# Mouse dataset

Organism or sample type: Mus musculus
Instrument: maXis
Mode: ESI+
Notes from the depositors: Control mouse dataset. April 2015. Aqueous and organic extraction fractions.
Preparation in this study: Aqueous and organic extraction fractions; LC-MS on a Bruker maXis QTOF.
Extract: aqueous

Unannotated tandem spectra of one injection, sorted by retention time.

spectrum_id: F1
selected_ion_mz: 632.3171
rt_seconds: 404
masses: [101.0685,102.0563,109.0991,110.0683,110.1074,120.0744,129.0993,136.0782,139.1116,140.1140,144.0209,145.0576,151.0760,151.1096,155.1059,156.0713,156.1081,162.0211,173.1142,179.0462,193.1216,194.1233,201.1274,223.1280,225.1475,229.1936,233.0520,267.1215,275.1967,293.2073,307.2280,308.0904,309.0900,515.4999,528.3029,607.3101]
heights: [15,19,30,25,17,16,12,25,35,11,12,14,12,16,71,12,15,19,26,23,100,19,17,14,50,13,19,11,13,38,27,19,13,11,14,13]

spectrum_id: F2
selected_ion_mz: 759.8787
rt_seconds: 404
masses: [103.0529,110.0704,120.0794,121.0829,129.0659,129.1013,136.0752,141.1013,143.1183,155.0778,159.0905,165.0993,169.0982,169.1359,171.1125,173.1273,183.1132,185.1286,186.1260,197.1266,198.1229,199.0741,200.1391,201.1233,215.1339,217.1331,228.1324,229.1198,240.1312,243.1335,244.1255,251.1545,262.1138,267.1092,282.1858,286.1382]
heights: [16,24,64,14,12,100,57,24,29,19,27,12,20,25,22,16,14,14,13,13,12,15,14,23,12,22,12,13,15,16,12,13,16,12,12,13]

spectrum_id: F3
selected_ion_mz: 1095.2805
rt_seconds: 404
masses: [103.0499,120.0806,129.0997,130.0638,136.0766,137.0775,144.1236,159.0717,159.0902,169.0977,169.1304,177.0987,185.1632,186.0850,197.1283,199.1067,200.1367,212.1008,213.1682,226.1174,243.1076,272.1226,277.1839,312.1243,325.1797,334.1795,439.2492,443.2181,529.2836,709.3972,789.3907,793.4515,890.4280,915.4720,928.5554,1062.6028]
heights: [25,68,100,41,56,27,27,26,73,47,53,28,34,27,47,31,25,31,30,38,41,27,26,28,25,31,31,26,41,28,25,29,26,37,33,26]

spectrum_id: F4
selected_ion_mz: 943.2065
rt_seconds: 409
masses: [104.0526,110.0694,120.0794,129.1011,130.0626,136.0742,141.1015,159.0910,167.0817,169.1328,171.1129,183.1488,185.0949,187.1033,199.1038,201.0883,201.1231,209.1056,212.1056,215.1371,226.1202,229.1156,233.1260,240.1331,289.1311,315.1689,316.1679,343.2018,435.2015,539.2941,553.2976,616.2291,620.3341,786.4224,818.4658,858.4548]
heights: [20,55,55,100,28,68,28,99,21,37,23,28,25,20,22,20,28,21,31,30,23,20,23,34,22,20,21,26,20,20,23,20,30,22,23,23]

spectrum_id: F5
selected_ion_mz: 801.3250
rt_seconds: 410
masses: [102.0531,103.0521,104.0522,110.0701,120.0794,129.1015,130.1040,136.0740,143.1176,147.0737,159.0875,167.0840,169.0936,169.1312,171.1110,173.1295,185.0921,187.1380,198.1263,199.1039,201.1222,216.0944,216.1353,225.1249,226.1174,229.1159,231.1152,249.1277,282.1800,369.1104,433.2646,484.2646,557.3353,586.2932,625.3267,746.4202]
heights: [17,13,16,28,85,100,15,40,16,13,35,20,22,15,15,28,15,18,15,22,31,16,22,21,14,19,19,19,14,14,13,16,16,22,13,14]

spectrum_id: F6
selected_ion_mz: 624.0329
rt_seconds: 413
masses: [331.9536,351.9599,393.9711,413.9754,415.9731,455.9850,457.9783,475.9910,477.9885,540.0044,541.0062,558.0158,622.0284,624.0313]
heights: [1,1,3,1,3,2,1,2,4,13,3,5,100,2]

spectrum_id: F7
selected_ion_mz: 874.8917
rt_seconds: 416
masses: [102.0535,110.0703,120.0790,129.1008,130.1011,136.0731,155.0798,157.0950,159.0906,169.0946,169.1344,173.0930,183.1481,186.1243,187.1425,204.0918,207.1156,211.1408,213.0855,215.0780,215.1059,215.1407,217.1325,218.0824,229.1129,237.1246,240.1339,243.1061,244.1302,299.1748,312.1595,332.1181,408.2162,656.4019,717.1165,780.4257]
heights: [24,46,79,100,23,59,23,35,44,25,27,31,30,23,24,24,26,38,29,23,25,29,23,24,27,23,25,28,27,24,25,25,28,24,24,26]

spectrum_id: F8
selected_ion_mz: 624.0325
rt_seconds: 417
masses: [331.9531,351.9640,393.9698,413.9743,415.9708,455.9862,457.9829,475.9903,477.9873,540.0049,541.0065,558.0158,622.0281,624.0303]
heights: [2,1,2,1,2,2,1,4,6,13,1,4,100,3]

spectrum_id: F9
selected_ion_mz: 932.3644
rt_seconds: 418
masses: [101.0678,102.0522,114.0538,120.0793,129.1023,133.0576,136.0751,159.0910,185.0531,185.1623,187.0703,197.1290,199.1059,216.0970,217.1385,219.0764,226.0842,227.1020,229.1147,231.0986,235.1090,244.0926,246.1063,249.1257,250.1268,258.1100,278.1146,316.1653,326.1732,357.1385,358.1305,399.1773,592.2493,709.3289,709.3688,808.3957]
heights: [27,29,27,90,70,31,54,32,25,25,23,29,60,33,24,27,24,37,29,45,25,100,30,24,46,26,26,28,24,73,28,26,24,28,27,28]

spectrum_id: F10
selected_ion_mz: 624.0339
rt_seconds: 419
masses: [269.9364,289.9430,331.9540,333.9471,351.9593,393.9697,413.9743,415.9726,455.9847,457.9842,475.9904,477.9876,478.9890,540.0043,541.0085,558.0153,559.0126,622.0280,624.0317]
heights: [1,1,2,1,1,3,2,2,3,1,3,5,1,13,3,4,1,100,2]

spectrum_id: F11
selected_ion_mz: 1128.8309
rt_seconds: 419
masses: [110.0704,120.0790,129.1015,133.0590,136.0741,159.0718,183.1531,186.1202,199.0712,201.0849,201.1253,215.1382,227.1062,229.0806,240.1303,244.0939,251.0987,304.1394,312.1387,326.1457,337.1830,357.1389,374.1632,442.1879,442.2200,470.2186,488.1971,489.2459,563.2739,639.9351,682.3471,786.7742,808.4029,831.3646,838.3187,992.4470]
heights: [34,81,100,30,66,38,30,26,35,25,39,28,30,52,25,77,26,26,32,30,25,64,34,26,26,32,30,28,25,26,26,26,30,25,27,27]

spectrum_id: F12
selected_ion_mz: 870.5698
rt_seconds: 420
masses: [93.0439,110.0705,120.0813,121.0802,129.1002,136.0749,137.0785,143.1173,155.0784,159.0905,170.0604,171.0782,197.1269,200.1368,207.1113,214.1677,215.1362,229.1194,233.1694,243.1052,244.1480,257.1594,268.1214,299.1780,323.2027,376.1632,415.2072,435.1928,452.2522,529.3205,586.3770,697.3401,708.1166,716.3582,814.9146,862.7606]
heights: [24,81,61,29,86,100,35,27,32,71,28,28,38,34,32,22,49,60,34,25,26,22,25,25,23,23,24,22,24,33,23,25,24,23,24,24]

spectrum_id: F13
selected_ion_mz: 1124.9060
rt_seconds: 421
masses: [101.0681,120.0791,129.1001,133.0607,136.0750,155.0779,159.0771,171.1108,173.0916,201.0843,213.0895,215.1041,216.0953,218.1472,225.1244,226.0794,227.1025,228.0997,228.1342,229.0796,232.1100,235.1024,244.0930,245.0908,246.1060,247.0706,312.1144,340.1484,357.1385,360.1338,375.1340,451.2278,470.2244,717.3643,947.5112,985.9873]
heights: [20,100,48,30,30,25,21,22,26,23,22,19,20,23,23,36,23,19,25,50,19,19,73,20,44,20,20,19,58,20,18,21,34,24,18,18]

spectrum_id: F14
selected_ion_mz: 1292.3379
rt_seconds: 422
masses: [120.0789,129.1022,136.0746,185.0566,187.1074,201.1224,217.1352,228.1401,229.0816,230.0847,235.1048,240.1312,242.1475,244.0911,244.1267,245.0948,246.1075,247.0733,267.1066,293.1196,312.1454,343.1578,357.1356,357.1768,358.1359,369.1462,391.1405,405.2184,416.1761,470.2188,528.2288,530.2149,571.2625,688.3285,815.3204,1206.6418]
heights: [46,20,41,20,21,28,33,29,29,20,20,23,41,100,21,35,41,27,22,20,29,30,66,82,34,20,20,21,21,39,22,23,33,21,25,23]

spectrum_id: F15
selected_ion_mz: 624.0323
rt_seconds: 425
masses: [331.9530,351.9601,353.9575,393.9677,413.9775,415.9736,455.9861,475.9891,477.9886,540.0051,541.0048,558.0154,622.0281,624.0327]
heights: [1,2,1,3,2,2,1,3,5,13,2,5,100,2]

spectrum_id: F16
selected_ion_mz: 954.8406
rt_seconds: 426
masses: [120.0809,129.1018,136.0741,159.0903,167.0911,183.1151,186.0914,186.1239,199.0724,201.1235,213.0866,215.1384,251.1429,268.1279,269.1588,297.1552,311.1732,313.1471,316.1645,342.1918,343.1564,373.1695,373.2190,411.2296,456.2203,566.2425,590.3403,614.3172,619.2869,669.7780,717.3113,818.8834,845.4257,867.8893,869.4536,912.4481]
heights: [63,100,46,47,24,41,26,27,35,36,28,37,28,36,24,24,25,27,25,46,31,29,25,25,24,24,29,24,24,23,24,25,27,32,24,23]

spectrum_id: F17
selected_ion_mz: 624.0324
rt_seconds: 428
masses: [331.9511,393.9699,413.9760,415.9720,455.9865,475.9920,477.9870,478.9855,540.0054,541.0057,558.0131,622.0283,624.0331]
heights: [2,2,1,2,3,3,5,1,12,1,4,100,3]

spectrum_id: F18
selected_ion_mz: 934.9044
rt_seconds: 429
masses: [110.0679,120.0789,129.1013,136.0728,138.0532,159.0908,185.0920,186.0852,200.1415,201.1211,204.0851,209.0981,213.1604,229.0726,229.1180,243.1367,244.0941,259.1393,263.1046,292.1243,329.1837,340.1954,347.1662,359.2050,374.1750,410.2242,411.2062,412.2354,488.1871,545.2679,639.3107,695.3370,764.4359,799.4124,863.4951,928.9435]
heights: [52,100,59,88,33,29,28,26,28,28,26,28,36,38,39,32,39,26,34,31,26,26,37,31,37,28,26,38,30,32,28,31,30,26,28,28]

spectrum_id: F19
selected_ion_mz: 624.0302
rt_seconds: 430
masses: [289.9429,331.9531,351.9601,393.9709,413.9746,415.9717,455.9882,457.9857,475.9907,477.9885,540.0054,541.0076,558.0149,622.0280,624.0303]
heights: [1,2,2,3,3,2,3,1,4,6,14,2,5,100,4]

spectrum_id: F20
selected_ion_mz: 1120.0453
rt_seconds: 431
masses: [120.0797,129.1017,133.0612,136.0738,138.0529,144.0683,155.0838,173.1232,197.1259,201.1249,211.1063,214.1515,217.1280,218.1477,226.1542,227.0988,235.1020,244.0901,245.0921,246.1101,254.1466,290.0867,302.0963,328.1512,357.1461,358.1439,487.2257,512.2507,565.2585,611.7963,644.0097,658.2899,893.7558,901.2327,969.0776,1068.4977]
heights: [46,44,31,25,39,24,27,53,29,33,26,34,23,26,29,55,42,100,25,34,25,26,39,32,42,30,24,27,24,25,37,25,24,25,27,26]

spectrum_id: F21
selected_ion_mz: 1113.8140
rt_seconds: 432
masses: [110.0682,120.0801,129.1014,136.0737,138.0517,159.0968,161.0887,185.0933,201.1236,204.0841,211.1452,222.1258,225.1288,235.1073,240.1326,242.1470,242.1927,284.1324,330.1666,331.1787,345.1827,348.1519,440.2107,441.3065,458.2135,500.2242,544.2921,636.7019,644.0097,644.3192,704.9266,774.3949,861.4172,904.9706,931.8118,999.4951]
heights: [64,33,100,49,26,39,27,30,36,26,26,30,27,30,28,41,27,34,26,32,40,26,31,26,28,30,27,26,32,26,26,33,26,28,28,26]

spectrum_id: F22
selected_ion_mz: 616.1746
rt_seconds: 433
masses: [140.0786,183.1592,197.0554,270.0026,306.9013,308.0879,319.0797,325.8125,331.9590,332.9424,335.2964,346.8737,413.2335,426.8030,445.7955,450.0327,461.4102,467.9182,484.8585,488.7753,497.7569,500.8699,511.3826,521.0228,549.7739,555.1547,555.8242,557.1626,557.7543,558.1606,558.2203,559.1785,562.9836,598.1662,614.1797,616.1720]
heights: [6,8,6,7,5,6,5,5,6,6,5,5,6,7,6,6,6,7,6,6,6,6,6,6,5,7,6,39,5,19,6,9,6,5,13,100]

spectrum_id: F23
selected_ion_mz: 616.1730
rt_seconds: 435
masses: [115.9632,144.0734,157.0151,187.1373,213.0752,247.9659,292.9297,297.8999,299.1343,328.9707,334.0800,343.4130,365.0496,402.8935,408.1758,447.3264,458.0306,476.0467,483.2997,489.3079,498.1504,501.1506,504.8240,545.0292,553.2653,554.9800,555.1676,555.7350,556.1682,557.1599,558.1657,559.1600,559.2547,575.1660,614.1671,616.1738]
heights: [3,3,3,3,3,3,3,3,3,3,3,3,3,4,3,3,3,3,3,3,4,4,3,3,3,4,4,3,3,45,19,7,4,3,12,100]

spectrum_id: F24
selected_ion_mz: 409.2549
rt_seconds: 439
masses: [110.0734,135.1249,136.9611,166.9818,172.8970,189.1631,190.9052,198.9686,207.1185,217.0828,224.9438,227.9476,238.0051,275.9313,278.8748,279.2105,281.9174,289.0190,303.9313,306.0689,307.9799,308.9341,309.0775,319.0267,323.2191,326.9418,328.9420,335.2291,337.2014,337.4024,340.2231,341.2370,345.0638,362.2869,368.8659,409.2538]
heights: [9,9,10,10,11,8,10,13,10,8,9,9,10,10,12,9,10,9,11,9,12,9,9,10,9,9,11,10,9,9,14,14,11,8,11,100]

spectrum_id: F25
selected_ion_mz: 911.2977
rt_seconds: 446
masses: [110.0711,120.0809,129.1009,130.0639,130.1068,136.0766,159.0916,168.0663,171.1097,183.1504,195.1188,199.1047,200.1390,201.1282,204.0834,211.1482,218.0619,227.1703,233.1647,244.0960,270.1842,272.1582,297.1559,314.1238,346.1155,428.2061,440.1961,543.2952,623.2952,733.4145,781.3747,803.9018,822.9229,837.4555,849.3772,907.7458]
heights: [39,35,100,29,25,69,47,38,32,60,25,25,25,28,43,29,26,30,35,26,31,32,27,29,40,26,37,26,31,33,26,28,27,29,26,25]

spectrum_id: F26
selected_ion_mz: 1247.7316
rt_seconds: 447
masses: [115.0863,120.0784,130.0628,130.0855,136.0724,155.0811,171.1095,183.1503,186.0799,285.2010,302.1346,313.1855,314.1136,315.1236,326.1708,331.2295,427.2008,429.1733,454.2263,497.2646,525.2739,542.2219,557.2237,574.3264,638.3488,737.3885,738.3843,741.3153,761.4081,850.4615,851.4796,963.5409,964.5488,1034.5778,1035.5802,1239.2583]
heights: [24,82,26,29,58,41,25,44,31,27,25,39,43,60,100,30,25,31,26,30,29,36,35,55,24,65,41,29,23,41,43,34,27,44,31,27]

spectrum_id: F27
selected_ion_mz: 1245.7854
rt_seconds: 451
masses: [110.0714,120.0799,129.1011,136.0733,138.0525,159.0884,183.1479,201.0687,204.0845,211.1434,212.1107,215.1415,244.0945,283.1363,286.1214,314.1157,326.1702,327.1784,331.2290,344.1846,427.2108,444.2131,454.2322,525.2545,542.2105,557.2376,567.3766,574.3185,737.3737,741.3229,850.4604,963.5423,1034.5739,1035.5928,1147.6487,1148.6638]
heights: [30,42,73,64,61,31,29,37,29,38,30,34,37,28,32,54,61,36,41,28,29,32,74,44,35,37,35,47,100,35,48,46,39,52,29,29]

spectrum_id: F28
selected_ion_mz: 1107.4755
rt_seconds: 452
masses: [120.0816,126.0529,129.1008,130.0837,136.0743,138.0544,157.1308,165.0995,171.1108,183.1469,185.1286,187.0710,200.1024,204.0899,211.1452,212.1501,241.0759,242.1478,244.0906,256.1557,276.1351,286.1163,313.1878,314.1177,315.1281,318.1762,326.1695,454.2329,497.2867,737.3864,738.3851,850.4669,851.4636,964.5491,1034.5867,1090.1595]
heights: [62,22,58,26,100,26,23,26,20,45,31,23,22,25,33,20,24,22,37,22,24,29,21,35,33,21,50,33,21,58,20,33,28,35,42,22]

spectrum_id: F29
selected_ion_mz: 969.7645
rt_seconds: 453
masses: [110.0702,120.0786,126.0512,129.1019,130.0608,136.0757,138.0542,159.0887,168.0684,169.0966,175.0679,197.1636,204.0866,211.1420,213.1598,217.0963,235.1047,258.1080,262.1185,294.1540,316.1294,328.1490,396.2226,431.1660,456.2351,487.2008,519.2448,625.3087,674.2947,763.3665,765.3159,766.3688,802.3842,848.4257,925.4494,967.4836]
heights: [39,100,27,63,28,60,95,41,25,31,29,28,44,28,32,23,28,40,23,27,23,25,24,26,27,30,24,27,27,24,25,23,26,33,29,24]

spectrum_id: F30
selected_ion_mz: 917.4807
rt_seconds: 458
masses: [110.0733,120.0798,126.0523,129.1026,136.0726,138.0541,159.0903,185.0917,185.1292,187.0720,199.1092,204.0867,216.0912,226.1192,227.1757,228.1327,229.1177,230.1170,231.1150,235.1004,240.1332,247.1032,259.0862,276.1730,279.1344,285.1953,308.0946,316.1391,370.1839,396.2127,486.1706,556.1772,621.3445,622.3123,808.4384,872.4724]
heights: [44,100,35,54,48,25,36,21,24,21,31,25,22,23,30,20,23,25,20,21,32,20,25,22,23,20,28,25,25,21,21,25,21,22,23,21]

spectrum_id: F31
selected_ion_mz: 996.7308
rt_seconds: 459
masses: [120.0797,129.1012,132.0869,136.0754,138.0554,155.0848,157.0580,159.0917,168.0647,171.1102,183.1472,201.0702,201.1238,204.0837,217.0658,233.1643,244.0912,258.1085,260.1010,284.1998,315.1262,326.1727,341.1529,366.1446,398.2733,414.1572,454.2287,469.2481,478.1943,525.2597,638.3400,737.3876,850.4560,899.9799,923.5061,963.5327]
heights: [100,83,32,96,41,41,32,43,33,48,94,32,34,41,40,30,52,38,33,37,46,63,40,37,39,38,31,41,32,35,32,34,37,34,31,56]

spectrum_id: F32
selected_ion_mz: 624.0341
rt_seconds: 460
masses: [290.9242,331.9522,351.9597,373.9650,393.9703,413.9745,415.9723,455.9868,457.9822,475.9918,477.9890,540.0046,541.0064,558.0144,622.0283,624.0330]
heights: [1,2,2,1,4,1,2,3,1,4,5,13,1,4,100,2]

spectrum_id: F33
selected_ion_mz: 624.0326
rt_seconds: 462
masses: [269.9380,289.9441,290.9271,331.9519,351.9612,393.9712,413.9755,415.9732,455.9849,475.9951,477.9885,540.0048,541.0115,558.0162,622.0281,624.0296]
heights: [1,1,1,2,2,2,1,2,3,3,5,13,3,4,100,3]

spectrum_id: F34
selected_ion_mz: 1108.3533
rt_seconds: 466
masses: [120.0809,129.1016,136.0763,138.0534,168.0613,172.1060,183.1483,187.0709,201.1186,244.0909,262.1319,286.1309,290.0921,298.2130,313.1876,314.1104,315.1287,326.1715,428.2219,429.1794,437.2057,454.2256,455.2268,483.3403,484.3502,497.2369,525.2593,670.2756,738.3691,850.4468,851.4681,946.3374,957.5016,963.5569,1016.0862,1034.5944]
heights: [100,35,68,28,29,26,49,28,27,29,27,30,27,31,36,31,33,43,27,26,39,30,30,41,37,39,50,35,28,31,30,34,28,33,28,42]

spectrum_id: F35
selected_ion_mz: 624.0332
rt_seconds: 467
masses: [267.9380,289.9432,329.9570,331.9528,351.9623,393.9714,395.9640,413.9761,415.9728,455.9856,475.9927,477.9899,540.0047,541.0086,558.0167,622.0280,624.0277]
heights: [1,1,1,2,1,2,1,2,2,2,4,5,13,3,5,100,4]

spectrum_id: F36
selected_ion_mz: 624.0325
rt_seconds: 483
masses: [331.9535,351.9582,393.9706,413.9772,415.9713,455.9852,475.9913,477.9891,478.9882,540.0045,541.0109,558.0165,622.0287,624.0344]
heights: [2,1,2,2,2,2,3,6,1,11,1,3,100,3]

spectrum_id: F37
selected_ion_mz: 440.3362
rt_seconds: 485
masses: [85.0326,109.1046,119.0897,125.1284,133.1100,144.1024,145.0488,147.1114,147.9261,161.1326,177.1796,178.8886,184.0704,195.9930,204.1250,205.2013,236.0687,239.9312,242.9494,264.2393,277.9552,279.0246,299.2484,312.9327,313.1357,331.0464,334.8704,337.1944,341.0389,345.3711,349.1130,359.2971,360.2181,415.2027,438.1918,440.3358]
heights: [12,16,11,10,12,11,22,12,12,16,14,12,11,11,12,14,10,10,11,11,11,11,14,11,13,12,13,11,12,11,12,11,12,12,13,100]

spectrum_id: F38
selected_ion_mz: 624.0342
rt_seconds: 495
masses: [269.9330,289.9393,331.9560,351.9554,353.9513,393.9702,413.9768,415.9723,455.9869,457.9828,475.9915,477.9895,540.0038,541.0074,558.0153,622.0286,624.0314]
heights: [1,1,1,2,1,3,3,2,3,1,3,6,14,3,5,100,2]

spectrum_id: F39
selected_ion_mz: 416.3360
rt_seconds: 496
masses: [105.0681,110.0714,111.0759,112.9929,121.1012,129.0774,131.0007,133.0595,134.0704,144.0355,144.1002,145.0489,145.1004,146.0417,148.9785,158.0020,201.1109,220.8260,235.0761,237.2225,269.8898,270.8869,277.0932,277.8889,281.9178,295.1976,308.1898,322.9242,323.2247,324.2273,339.2258,339.2635,342.7870,354.8633,360.4109,416.3347]
heights: [10,11,10,10,11,10,9,10,10,11,18,23,11,11,10,10,10,11,11,11,13,10,12,13,11,16,10,10,10,11,10,21,10,10,11,100]

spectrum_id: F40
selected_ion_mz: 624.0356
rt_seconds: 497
masses: [331.9510,351.9613,393.9698,413.9774,415.9728,455.9844,457.9797,475.9933,477.9904,540.0059,541.0077,558.0160,622.0288,624.0334]
heights: [1,1,2,1,2,2,1,4,5,13,1,5,100,3]
